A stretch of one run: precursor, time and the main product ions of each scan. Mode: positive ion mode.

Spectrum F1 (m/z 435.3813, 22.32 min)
VS, over 50%	435.3803
M, 4 to 15%	433.3657

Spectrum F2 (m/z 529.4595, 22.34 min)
VS, over 50%	529.4594
S, 15 to 50%	293.1261
M, 4 to 15%	527.4428
W, up to 4%	275.1154; 294.1286; 311.1367

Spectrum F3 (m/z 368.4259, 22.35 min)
VS, over 50%	368.4258
M, 4 to 15%	60.0810

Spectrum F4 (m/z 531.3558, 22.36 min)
VS, over 50%	293.1265; 529.4594
S, 15 to 50%	294.1300; 531.3569
M, 4 to 15%	275.1161; 311.1370
W, up to 4%	153.0519; 191.1046; 529.4133

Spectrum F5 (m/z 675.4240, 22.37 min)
VS, over 50%	675.4241
M, 4 to 15%	607.4330
W, up to 4%	608.4365; 673.5388

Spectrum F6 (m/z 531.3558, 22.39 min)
VS, over 50%	293.1266; 529.4594
S, 15 to 50%	294.1300; 531.3565
M, 4 to 15%	275.1158; 311.1370
W, up to 4%	153.0525; 276.1181; 529.4202

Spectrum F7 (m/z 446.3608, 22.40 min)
VS, over 50%	446.3607
S, 15 to 50%	140.1070
M, 4 to 15%	165.0910
W, up to 4%	69.0697; 444.3389

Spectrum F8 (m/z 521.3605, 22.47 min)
VS, over 50%	391.2245; 432.3000
S, 15 to 50%	392.2305; 433.3030
M, 4 to 15%	228.1481; 417.2764; 519.4379; 519.4734

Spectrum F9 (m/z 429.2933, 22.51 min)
VS, over 50%	324.2467; 393.3170
S, 15 to 50%	394.3202
M, 4 to 15%	325.2517
W, up to 4%	158.9643; 226.9514; 323.2387; 395.3188

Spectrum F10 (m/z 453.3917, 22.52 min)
VS, over 50%	453.3916
M, 4 to 15%	303.2721; 451.4123
W, up to 4%	69.0700; 105.0469; 304.2753; 407.3110; 409.3091; 451.3768

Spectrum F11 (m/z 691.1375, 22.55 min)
VS, over 50%	691.1379
W, up to 4%	691.4641

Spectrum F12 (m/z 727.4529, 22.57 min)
VS, over 50%	659.4653
S, 15 to 50%	660.4682
M, 4 to 15%	90.9770; 661.4726
W, up to 4%	325.2148

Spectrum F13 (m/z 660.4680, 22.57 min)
VS, over 50%	660.4691
M, 4 to 15%	325.2140; 643.4907

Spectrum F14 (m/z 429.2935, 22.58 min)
VS, over 50%	393.3171
S, 15 to 50%	324.2470; 394.3208
M, 4 to 15%	154.0864; 325.2502; 395.3195
W, up to 4%	158.9639

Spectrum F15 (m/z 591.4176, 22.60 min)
VS, over 50%	591.4182
S, 15 to 50%	589.5151
M, 4 to 15%	499.3537; 589.4313; 589.4791

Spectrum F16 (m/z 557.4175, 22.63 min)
VS, over 50%	557.4187
M, 4 to 15%	555.4754

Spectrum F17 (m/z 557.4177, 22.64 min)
VS, over 50%	557.4181
M, 4 to 15%	329.2095; 555.4759
W, up to 4%	273.1829; 285.2434; 307.2269

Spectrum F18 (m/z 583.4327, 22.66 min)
VS, over 50%	583.4330
W, up to 4%	273.1832

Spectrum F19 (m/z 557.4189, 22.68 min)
VS, over 50%	557.4184
M, 4 to 15%	555.4729

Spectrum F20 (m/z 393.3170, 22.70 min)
VS, over 50%	324.2464; 393.3169
S, 15 to 50%	325.2517
M, 4 to 15%	323.2386; 326.2525

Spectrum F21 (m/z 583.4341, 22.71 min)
VS, over 50%	583.4341
M, 4 to 15%	119.0859; 221.1547
W, up to 4%	157.1013; 165.1275; 255.1210

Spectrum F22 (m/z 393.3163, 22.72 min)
VS, over 50%	324.2463; 393.3165
S, 15 to 50%	325.2516
M, 4 to 15%	323.2381; 326.2483

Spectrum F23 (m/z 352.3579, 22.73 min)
VS, over 50%	352.3581
M, 4 to 15%	86.0968

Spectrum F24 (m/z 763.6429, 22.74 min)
VS, over 50%	393.3169
S, 15 to 50%	324.2464; 394.3206
M, 4 to 15%	325.2508; 761.5195

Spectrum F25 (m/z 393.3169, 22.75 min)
VS, over 50%	324.2463; 393.3169
S, 15 to 50%	325.2506
M, 4 to 15%	326.2564
W, up to 4%	323.2399; 326.2424

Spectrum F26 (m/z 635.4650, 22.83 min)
VS, over 50%	635.4648
M, 4 to 15%	226.9536; 633.4550; 633.5402

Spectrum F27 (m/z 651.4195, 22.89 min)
VS, over 50%	583.4337
S, 15 to 50%	584.4362
M, 4 to 15%	90.9767; 585.4409
W, up to 4%	596.3852; 649.4456

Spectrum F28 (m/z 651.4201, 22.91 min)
VS, over 50%	583.4332
S, 15 to 50%	584.4365
M, 4 to 15%	90.9766; 585.4395; 596.3826; 597.3870

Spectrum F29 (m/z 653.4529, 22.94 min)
VS, over 50%	596.3823
S, 15 to 50%	583.4329; 584.4372; 597.3857; 653.4522
M, 4 to 15%	541.3309; 585.4405; 598.3889
W, up to 4%	90.9767

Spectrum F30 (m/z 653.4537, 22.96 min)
VS, over 50%	596.3831
S, 15 to 50%	585.4493; 597.3874; 653.4531
M, 4 to 15%	90.9770; 375.2158; 583.4333; 584.4373; 586.4526; 598.3909

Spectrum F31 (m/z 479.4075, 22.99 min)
VS, over 50%	195.1357; 479.4072
M, 4 to 15%	196.1395
W, up to 4%	223.1674

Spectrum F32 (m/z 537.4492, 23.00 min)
VS, over 50%	281.2092; 537.4496
M, 4 to 15%	282.2134; 311.2581
W, up to 4%	285.2428

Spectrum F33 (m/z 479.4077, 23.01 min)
VS, over 50%	195.1359; 479.4076
M, 4 to 15%	196.1394

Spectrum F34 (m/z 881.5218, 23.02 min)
VS, over 50%	459.2184; 460.2256; 461.2325; 533.2550; 593.2761; 863.5108; 864.5143; 881.5212
S, 15 to 50%	445.2029; 505.2238

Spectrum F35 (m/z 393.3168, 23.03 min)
VS, over 50%	324.2464; 393.3168
S, 15 to 50%	325.2505
M, 4 to 15%	323.2374; 326.2498

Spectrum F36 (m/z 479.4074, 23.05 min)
VS, over 50%	195.1362; 479.4078
M, 4 to 15%	196.1397
W, up to 4%	108.0811

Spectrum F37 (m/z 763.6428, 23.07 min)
VS, over 50%	393.3165
S, 15 to 50%	324.2458; 394.3201
M, 4 to 15%	325.2506; 395.3163

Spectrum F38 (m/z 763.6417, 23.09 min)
VS, over 50%	393.3158
S, 15 to 50%	324.2455; 394.3192
M, 4 to 15%	325.2505; 395.3161

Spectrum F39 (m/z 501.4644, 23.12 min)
VS, over 50%	501.4637
S, 15 to 50%	499.4478
M, 4 to 15%	130.1588

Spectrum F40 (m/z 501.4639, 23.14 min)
VS, over 50%	501.4642
S, 15 to 50%	499.4484
W, up to 4%	130.1597

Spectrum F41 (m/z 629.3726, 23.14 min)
VS, over 50%	629.3729
S, 15 to 50%	559.4333
M, 4 to 15%	560.4373; 627.5346
W, up to 4%	90.9767

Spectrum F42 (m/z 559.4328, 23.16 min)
VS, over 50%	557.4896; 559.4330
S, 15 to 50%	293.1265
M, 4 to 15%	124.0878; 294.1287
W, up to 4%	275.1163

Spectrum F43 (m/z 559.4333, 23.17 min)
VS, over 50%	557.4902; 559.4339
S, 15 to 50%	293.1263
M, 4 to 15%	275.1150; 294.1312; 311.1359

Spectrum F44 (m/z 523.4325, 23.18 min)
VS, over 50%	267.1933
S, 15 to 50%	268.1968; 523.4335

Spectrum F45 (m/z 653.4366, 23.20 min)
VS, over 50%	585.4485
S, 15 to 50%	586.4521
M, 4 to 15%	90.9768; 587.4559; 594.3694; 595.3729

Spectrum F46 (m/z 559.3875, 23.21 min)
VS, over 50%	293.1267; 557.4905; 559.3875
M, 4 to 15%	275.1151; 294.1285; 311.1372; 389.2097; 557.4522

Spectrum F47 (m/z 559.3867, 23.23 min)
VS, over 50%	293.1261; 557.4897; 559.3859
M, 4 to 15%	124.0872; 275.1157; 294.1291; 311.1372; 389.2086

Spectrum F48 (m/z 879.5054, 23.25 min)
VS, over 50%	879.5071
S, 15 to 50%	433.2383; 446.2093; 459.2179; 460.2259; 461.2324; 505.2240; 533.2545; 593.2759; 594.2800

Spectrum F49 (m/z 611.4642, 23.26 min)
VS, over 50%	611.4645
M, 4 to 15%	181.1231; 335.1837
W, up to 4%	125.0596; 221.1537; 301.2145; 311.2583; 609.4726

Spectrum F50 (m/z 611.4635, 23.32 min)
VS, over 50%	611.4640
W, up to 4%	301.2143; 311.2585; 357.2401

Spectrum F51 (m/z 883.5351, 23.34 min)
VS, over 50%	460.2237; 593.2750
S, 15 to 50%	445.2008; 447.2155; 459.2174; 461.2309; 533.2543; 594.2787; 863.5079; 883.5349

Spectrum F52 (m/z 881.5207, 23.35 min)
VS, over 50%	460.2244; 593.2753
S, 15 to 50%	433.2378; 445.2014; 459.2167; 461.2316; 533.2546; 594.2781; 863.5103; 881.5197

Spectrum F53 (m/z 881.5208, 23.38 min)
VS, over 50%	460.2250; 461.2316; 533.2546; 593.2752
S, 15 to 50%	433.2384; 445.2012; 459.2182; 594.2776; 863.5097; 865.5255

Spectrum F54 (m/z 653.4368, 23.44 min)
VS, over 50%	585.4502
S, 15 to 50%	586.4539
M, 4 to 15%	90.9767; 587.4574

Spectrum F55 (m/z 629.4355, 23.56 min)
VS, over 50%	561.4480
S, 15 to 50%	90.9767; 562.4507
M, 4 to 15%	563.4543; 627.5293; 629.4379

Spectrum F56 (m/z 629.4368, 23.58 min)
VS, over 50%	561.4483
S, 15 to 50%	90.9769; 562.4519
M, 4 to 15%	563.4548; 627.5330
W, up to 4%	541.5297; 611.5369

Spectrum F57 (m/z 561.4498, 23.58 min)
VS, over 50%	561.4487
M, 4 to 15%	559.4708; 559.5042

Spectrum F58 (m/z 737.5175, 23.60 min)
VS, over 50%	737.5165
M, 4 to 15%	495.2917
W, up to 4%	561.4458

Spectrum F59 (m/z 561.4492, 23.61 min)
VS, over 50%	561.4492
M, 4 to 15%	559.5057
W, up to 4%	559.4712

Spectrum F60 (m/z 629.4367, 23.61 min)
VS, over 50%	561.4494
S, 15 to 50%	90.9769; 562.4528
M, 4 to 15%	563.4560; 627.5323

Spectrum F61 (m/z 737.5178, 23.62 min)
VS, over 50%	737.5176
W, up to 4%	483.2917; 495.2942

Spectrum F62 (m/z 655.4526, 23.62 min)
VS, over 50%	587.4650
S, 15 to 50%	588.4672
M, 4 to 15%	90.9768; 589.4713

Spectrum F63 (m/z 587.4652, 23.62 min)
VS, over 50%	587.4645
M, 4 to 15%	585.4473; 585.5196

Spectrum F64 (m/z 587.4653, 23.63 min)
VS, over 50%	587.4650
M, 4 to 15%	585.4478; 585.5208
W, up to 4%	585.4850

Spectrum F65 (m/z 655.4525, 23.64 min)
VS, over 50%	587.4653
S, 15 to 50%	90.9768; 588.4691
M, 4 to 15%	589.4725
W, up to 4%	653.5476

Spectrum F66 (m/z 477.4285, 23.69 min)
VS, over 50%	477.4283

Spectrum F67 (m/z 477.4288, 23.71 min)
VS, over 50%	477.4287
W, up to 4%	475.4124

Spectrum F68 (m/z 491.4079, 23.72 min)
VS, over 50%	491.4072
M, 4 to 15%	491.4431

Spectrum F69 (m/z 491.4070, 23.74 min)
VS, over 50%	491.4068
W, up to 4%	489.4286

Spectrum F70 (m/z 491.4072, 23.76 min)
VS, over 50%	491.4076
W, up to 4%	491.4456

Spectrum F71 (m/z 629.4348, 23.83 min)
VS, over 50%	561.4485
S, 15 to 50%	562.4526
M, 4 to 15%	90.9767; 563.4550; 627.5344

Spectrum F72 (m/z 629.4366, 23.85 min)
VS, over 50%	561.4487
S, 15 to 50%	562.4523
M, 4 to 15%	90.9765; 563.4558; 627.5303

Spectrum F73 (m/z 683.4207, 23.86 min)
VS, over 50%	683.4205
M, 4 to 15%	613.4799; 614.4824

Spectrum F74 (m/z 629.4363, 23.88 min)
VS, over 50%	561.4490
S, 15 to 50%	562.4526
M, 4 to 15%	90.9768; 563.4540; 627.5325

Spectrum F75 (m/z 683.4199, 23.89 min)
VS, over 50%	683.4205
W, up to 4%	613.4788

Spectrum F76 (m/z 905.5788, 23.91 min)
VS, over 50%	905.5793
S, 15 to 50%	449.1977; 463.2135; 567.2601; 627.2822
M, 4 to 15%	433.2027; 434.2094; 435.2183; 493.2241; 507.2405

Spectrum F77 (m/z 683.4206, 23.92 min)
VS, over 50%	683.4211
W, up to 4%	595.3737; 613.4802; 636.4508

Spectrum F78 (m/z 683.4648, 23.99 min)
VS, over 50%	595.3754; 636.4509
S, 15 to 50%	596.3794; 621.4288; 637.4543
M, 4 to 15%	597.3837; 613.4796; 614.4846; 622.4312; 638.4578

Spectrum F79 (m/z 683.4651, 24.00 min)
VS, over 50%	595.3755; 636.4512
S, 15 to 50%	596.3792; 621.4269; 637.4541
M, 4 to 15%	432.2995; 613.4804; 614.4840; 622.4313; 638.4578

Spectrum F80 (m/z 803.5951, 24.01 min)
VS, over 50%	803.5956
M, 4 to 15%	397.1020; 526.2522
W, up to 4%	527.2558

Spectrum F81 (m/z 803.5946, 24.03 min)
VS, over 50%	803.5949
M, 4 to 15%	397.1004; 526.2534
W, up to 4%	527.2549

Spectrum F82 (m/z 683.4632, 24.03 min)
VS, over 50%	636.4515
S, 15 to 50%	595.3766; 596.3801; 621.4295; 637.4552
M, 4 to 15%	432.2995; 613.4810; 614.4854; 622.4322; 638.4589

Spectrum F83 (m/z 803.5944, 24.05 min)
VS, over 50%	803.5932
M, 4 to 15%	526.2516
W, up to 4%	397.0996; 527.2565

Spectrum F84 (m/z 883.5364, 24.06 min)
VS, over 50%	593.2747; 883.5356
S, 15 to 50%	447.2162; 459.2172; 460.2249; 461.2318; 505.2227; 533.2538; 534.2577; 594.2791

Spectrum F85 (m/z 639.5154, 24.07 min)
VS, over 50%	639.5154
M, 4 to 15%	637.5493
W, up to 4%	575.4632

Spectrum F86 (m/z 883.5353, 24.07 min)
VS, over 50%	883.5366
S, 15 to 50%	433.2381; 445.2019; 459.2171; 460.2245; 461.2318; 505.2236; 533.2542; 593.2755; 594.2792

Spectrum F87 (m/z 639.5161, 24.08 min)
VS, over 50%	639.5167
M, 4 to 15%	637.5518

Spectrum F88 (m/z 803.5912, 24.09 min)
VS, over 50%	803.5936

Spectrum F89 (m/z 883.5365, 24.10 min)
VS, over 50%	883.5374
S, 15 to 50%	433.2391; 445.2020; 459.2178; 460.2250; 461.2328; 505.2228; 533.2546; 534.2585; 593.2764

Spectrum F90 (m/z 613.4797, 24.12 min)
VS, over 50%	613.4805
M, 4 to 15%	611.5364

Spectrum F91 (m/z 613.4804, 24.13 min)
VS, over 50%	613.4802
M, 4 to 15%	611.5370
W, up to 4%	301.2141; 357.2392

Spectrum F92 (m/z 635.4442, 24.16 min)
VS, over 50%	635.4436
M, 4 to 15%	243.1358; 359.2197; 430.2848; 579.3825; 605.3970; 606.4022
W, up to 4%	228.1124; 580.3837; 633.4554

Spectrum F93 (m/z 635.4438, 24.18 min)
VS, over 50%	635.4443
M, 4 to 15%	243.1360; 430.2853; 579.3817; 580.3846; 605.3973; 606.4006
W, up to 4%	228.1123; 359.2209; 431.2894

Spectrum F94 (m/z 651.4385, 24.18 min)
VS, over 50%	651.4390
W, up to 4%	523.2829; 538.3043; 649.4502

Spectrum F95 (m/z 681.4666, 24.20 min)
VS, over 50%	613.4818
S, 15 to 50%	614.4850
M, 4 to 15%	90.9770; 595.3779; 615.4862; 636.4542
W, up to 4%	69.0449; 637.4573

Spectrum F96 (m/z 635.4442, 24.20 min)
VS, over 50%	635.4445
M, 4 to 15%	243.1364; 430.2855; 579.3821; 580.3855; 605.3980; 606.4010
W, up to 4%	228.1132; 228.1490; 431.2878

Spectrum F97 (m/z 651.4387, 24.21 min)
VS, over 50%	651.4393
W, up to 4%	523.2825; 524.2871; 538.3055

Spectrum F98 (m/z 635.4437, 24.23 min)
VS, over 50%	635.4432
S, 15 to 50%	579.3808
M, 4 to 15%	243.1359; 430.2847; 580.3843; 605.3962; 606.3998
W, up to 4%	228.1125; 228.1491; 431.2883

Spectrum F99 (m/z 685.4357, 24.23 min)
VS, over 50%	685.4355
W, up to 4%	74.0965

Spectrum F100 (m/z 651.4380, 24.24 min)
VS, over 50%	651.4376
W, up to 4%	523.2802; 649.4493

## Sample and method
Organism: Pseudo-nitzschia multistriata
Mass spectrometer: Bruker Daltonics maXis series
Medium: artificial sea water
Material: cell pellet endo-metabolites
Title: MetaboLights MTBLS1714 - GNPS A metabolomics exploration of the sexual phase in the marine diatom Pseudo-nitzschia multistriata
